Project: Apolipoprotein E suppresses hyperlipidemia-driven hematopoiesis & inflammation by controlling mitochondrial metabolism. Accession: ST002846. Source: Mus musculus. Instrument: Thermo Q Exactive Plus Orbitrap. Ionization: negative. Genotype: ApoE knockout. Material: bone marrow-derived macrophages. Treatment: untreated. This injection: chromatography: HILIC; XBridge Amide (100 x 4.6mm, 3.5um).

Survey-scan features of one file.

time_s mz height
623 387.820 1.8e5
623 386.230 1.4e5
625 82.003 4.2e5
625 223.109 3.9e5
625 223.140 2.6e5
625 97.026 9.8e4
626 141.029 8.2e5
626 280.104 6.1e5
626 304.882 3.8e5
626 227.053 3.6e5
626 285.024 1.4e5
628 395.116 8.1e5
628 559.124 6.5e5
628 477.119 6.1e5
628 883.096 5.8e5
628 413.054 5.0e5
628 109.041 4.6e5
628 641.128 4.4e5
628 331.050 4.1e5
628 228.062 3.9e5
628 249.047 3.8e5
628 146.059 3.7e5
628 723.133 2.8e5
628 197.049 2.3e5
630 644.132 8.7e5
630 242.080 7.4e5
630 726.136 7.3e5
630 203.021 3.7e5
630 205.018 2.0e5
630 758.069 1.9e5
630 61.677 1.5e5
631 808.140 3.4e5
631 141.047 3.1e5
631 103.004 1.6e5
633 272.086 1.5e5
635 549.016 1.1e6
635 631.023 1.0e6
635 713.027 6.3e5
635 235.020 5.1e5
635 141.001 4.8e5
635 317.023 3.3e5
635 399.027 2.4e5
635 400.071 1.3e5
636 73.030 8.2e5
636 236.065 8.2e5
636 139.001 3.9e5
636 318.069 2.4e5
636 281.108 2.2e5
636 213.049 1.6e5
638 514.051 8.3e5
638 673.032 3.4e5
638 223.057 2.4e5
638 760.066 2.2e5
638 140.241 2.0e5
640 432.048 9.9e5
640 268.041 9.9e5
640 304.879 4.2e5
640 223.038 3.1e5
640 468.756 1.5e5
640 136.992 1.3e5
640 221.067 1.1e5
641 596.055 6.0e5
641 678.062 3.9e5
641 120.017 1.5e5
643 492.991 3.1e5
643 306.130 2.4e5
643 70.451 1.5e5
643 75.009 1.2e5
643 62.187 1.2e5
643 79.563 1.0e5
644 757.049 6.3e5
644 826.022 3.8e5
644 386.823 3.1e5
644 703.017 3.0e5
644 223.710 3.0e5
644 306.125 2.9e5
644 744.520 2.7e5
644 181.009 2.4e5
644 222.335 1.8e5
644 111.020 1.5e5
644 137.760 1.2e5
646 386.753 2.2e5
646 445.988 1.5e5
648 141.053 3.5e5
648 140.239 3.3e5
648 156.001 2.4e5
648 727.524 1.9e5
649 387.233 3.0e5
651 460.058 1.0e6
651 744.018 4.9e5
651 624.066 4.5e5
651 706.072 3.8e5
651 387.303 2.1e5
651 388.604 2.1e5
651 785.523 1.7e5
653 542.061 7.5e5
653 305.000 6.8e5
653 305.169 4.8e5
653 550.997 4.0e5
653 305.218 3.2e5
653 867.026 3.1e5
653 223.142 2.8e5
653 410.988 2.7e5
653 156.998 1.8e5
653 64.808 1.3e5
654 141.038 8.6e5
654 140.981 4.3e5
654 303.922 3.0e5
654 281.982 2.4e5
654 239.077 1.8e5
654 469.305 1.7e5
656 550.987 5.0e5
656 593.021 2.5e5
656 253.031 2.4e5
656 122.023 1.7e5
656 324.094 1.6e5
656 85.595 1.1e5
657 304.881 4.7e5
657 509.021 3.4e5
657 305.052 2.9e5
657 116.035 1.8e5
657 115.040 1.4e5
659 141.366 1.0e6
659 141.031 4.8e5
659 143.023 4.3e5
659 304.827 2.5e5
659 222.898 2.4e5
661 389.118 5.1e5
661 471.121 3.3e5
661 718.050 2.9e5
661 553.123 2.2e5
661 445.187 2.2e5
662 769.551 3.3e5
662 744.518 2.7e5
662 140.990 2.3e5
662 305.083 2.2e5
662 88.564 1.7e5
664 308.031 3.8e5
664 140.896 3.1e5
664 223.059 3.1e5
664 810.552 3.0e5
664 687.547 2.6e5
664 304.967 1.8e5
664 221.067 1.4e5
666 141.033 5.0e5
666 824.057 3.4e5
666 645.019 3.2e5
666 141.139 3.2e5
666 222.927 3.0e5
666 851.555 2.5e5
666 223.143 2.3e5
667 82.003 3.5e5
667 728.548 3.2e5
667 91.030 1.9e5
667 387.112 1.7e5
667 221.031 1.4e5
669 223.035 5.6e5
669 304.995 2.9e5
669 306.128 2.8e5
669 223.002 2.4e5
669 226.028 2.4e5
669 551.384 1.4e5
669 72.073 1.0e5
671 880.055 6.8e5
671 686.022 5.2e5
671 305.167 4.7e5
671 223.111 4.4e5
671 387.236 3.6e5
671 61.340 2.7e5
671 632.984 2.5e5
671 650.016 2.4e5
671 691.191 2.1e5
671 137.760 1.4e5
672 76.258 5.7e5
672 263.013 4.8e5
672 427.019 4.7e5
672 469.057 4.4e5
672 686.524 1.9e5
672 387.820 1.8e5
672 511.017 1.8e5
674 140.841 1.1e6
674 223.005 5.2e5
674 727.023 3.8e5
674 636.047 3.6e5
674 305.171 3.5e5
674 897.504 3.1e5
674 223.140 2.7e5
674 305.214 2.7e5
674 141.800 2.6e5
674 809.028 2.5e5
674 867.025 2.4e5
674 850.032 2.4e5
674 468.757 2.3e5
674 487.002 1.9e5
674 70.452 1.9e5
674 386.231 1.7e5
674 813.020 1.7e5
674 387.301 1.6e5
674 385.458 1.5e5
675 574.995 4.2e5
675 141.041 3.8e5
675 768.027 3.5e5
675 144.025 3.4e5
675 222.933 2.7e5
675 303.926 2.5e5
675 568.011 2.4e5
675 210.000 2.2e5
675 469.306 1.8e5
677 141.037 6.9e5
677 656.999 4.3e5
677 799.052 4.0e5
677 839.054 3.5e5
677 662.012 2.4e5
677 306.123 1.9e5
677 198.075 1.8e5
677 222.981 1.6e5
679 141.053 3.3e5
679 141.049 2.6e5
679 305.218 2.3e5
679 404.999 2.0e5
679 401.130 2.0e5
679 610.993 1.6e5
679 322.995 1.5e5
679 140.009 1.4e5
680 646.034 8.0e5
680 728.037 6.5e5
680 236.999 6.3e5
680 141.031 6.1e5
680 345.016 6.0e5
680 321.080 5.4e5
680 319.002 3.0e5
680 810.043 3.0e5
680 222.334 2.6e5
680 404.004 2.5e5
680 401.006 2.2e5
680 125.043 2.2e5
680 322.001 1.5e5
682 140.673 7.6e5
682 238.994 7.0e5
682 154.012 4.5e5
682 403.084 2.0e5
684 115.004 1.8e5
684 251.989 1.7e5
684 95.025 1.2e5
684 497.998 8.7e4
685 140.999 5.2e5
685 415.103 2.0e5
685 197.093 1.7e5
685 201.020 1.5e5
685 415.996 1.4e5
685 186.038 1.3e5
685 437.085 1.3e5
685 177.041 1.3e5
685 189.989 1.1e5
685 140.989 9.2e4
687 297.101 1.7e5
687 332.096 1.7e5
687 180.088 1.6e5
687 337.096 1.5e5
687 494.087 1.4e5
687 283.085 1.4e5
687 324.112 1.2e5
687 333.992 1.0e5
687 421.076 8.3e4
687 182.044 8.3e4
687 317.073 7.1e4
687 339.112 6.9e4
689 376.102 8.6e5
689 267.090 5.8e5
689 217.012 3.5e5
689 390.102 3.3e5
689 412.084 3.2e5
689 197.049 3.2e5
689 160.061 3.1e5
689 307.068 2.7e5
689 367.089 2.6e5
689 330.081 2.4e5
689 458.105 1.8e5
689 303.035 1.7e5
689 422.149 1.6e5
689 144.067 1.5e5
689 157.123 1.4e5
689 133.051 1.2e5
689 257.008 1.1e5
689 299.062 1.0e5
689 137.028 9.8e4
689 398.084 9.6e4
689 167.033 9.4e4
689 241.119 8.0e4
689 242.103 7.1e4
689 181.042 7.0e4
689 366.123 6.0e4
689 288.091 5.5e4
689 239.997 5.3e4
689 391.072 5.1e4
689 473.311 4.8e4
689 239.104 4.8e4
689 576.091 4.7e4
689 365.032 4.4e4
689 119.070 3.8e4
690 241.030 7.5e5
690 140.671 4.7e5
690 85.030 3.9e5
690 200.054 2.8e5
690 120.017 2.6e5
690 163.025 2.2e5
690 351.112 2.2e5
690 250.093 2.2e5
690 295.086 2.1e5
690 227.065 1.8e5
690 343.044 1.6e5
690 254.961 1.4e5
690 141.054 1.3e5
690 264.109 9.2e4
690 310.141 7.5e4
690 264.047 7.5e4
690 169.012 7.2e4
690 214.048 6.4e4
690 117.001 6.1e4
690 378.956 5.9e4
690 326.111 4.5e4
692 168.067 3.8e5
692 243.027 2.7e5
692 143.992 2.6e5
692 323.045 2.5e5
692 299.006 2.2e5
692 222.030 2.2e5
692 301.141 1.9e5
692 281.052 1.7e5
692 385.100 1.3e5
692 82.003 1.3e5
692 395.150 1.2e5
692 159.067 1.1e5
692 222.098 1.1e5
692 283.029 1.1e5
692 403.066 9.3e4
692 540.106 7.5e4
692 335.128 6.7e4
692 193.054 6.4e4
692 425.058 5.5e4
692 290.088 5.3e4
692 405.063 4.9e4
692 235.046 4.4e4
692 372.178 4.3e4
694 215.015 8.3e5
694 120.038 4.2e5
694 180.038 3.1e5
694 91.030 2.1e5
694 236.077 1.4e5
694 254.991 1.2e5
694 76.970 6.1e4
694 268.130 6.0e4
694 244.065 5.5e4
694 266.088 4.5e4
694 281.108 4.3e4
694 423.152 4.2e4
694 216.014 4.1e4
695 140.971 7.3e5
695 123.011 4.6e4
695 224.093 4.1e4
697 141.140 1.0e5
697 119.039 6.1e4
697 149.994 5.0e4
697 199.170 4.3e4
697 317.028 4.1e4
699 154.062 9.6e5
699 247.094 5.4e5
699 141.079 3.8e5
699 145.062 3.4e5
699 269.076 2.2e5
699 137.028 8.8e4
699 351.079 7.0e4
699 118.999 5.5e4
699 183.033 4.6e4
699 219.087 4.5e4
699 403.134 4.5e4
699 386.034 4.4e4
699 151.062 4.3e4
699 99.009 3.9e4
700 140.973 5.1e5
700 258.039 2.1e5
700 396.115 6.6e4
700 87.045 3.3e4
702 141.063 4.9e5
702 346.056 2.0e5
702 127.051 9.1e4
702 280.020 7.9e4
702 428.059 7.1e4
702 149.995 4.1e4
704 321.131 4.1e5
704 140.241 1.2e5
704 150.056 3.3e4
705 88.988 6.8e5
705 141.035 2.3e5
705 217.083 1.2e5
705 304.115 1.1e5
705 436.158 9.6e4
705 119.031 7.4e4
707 140.971 4.4e5
707 141.061 3.6e5
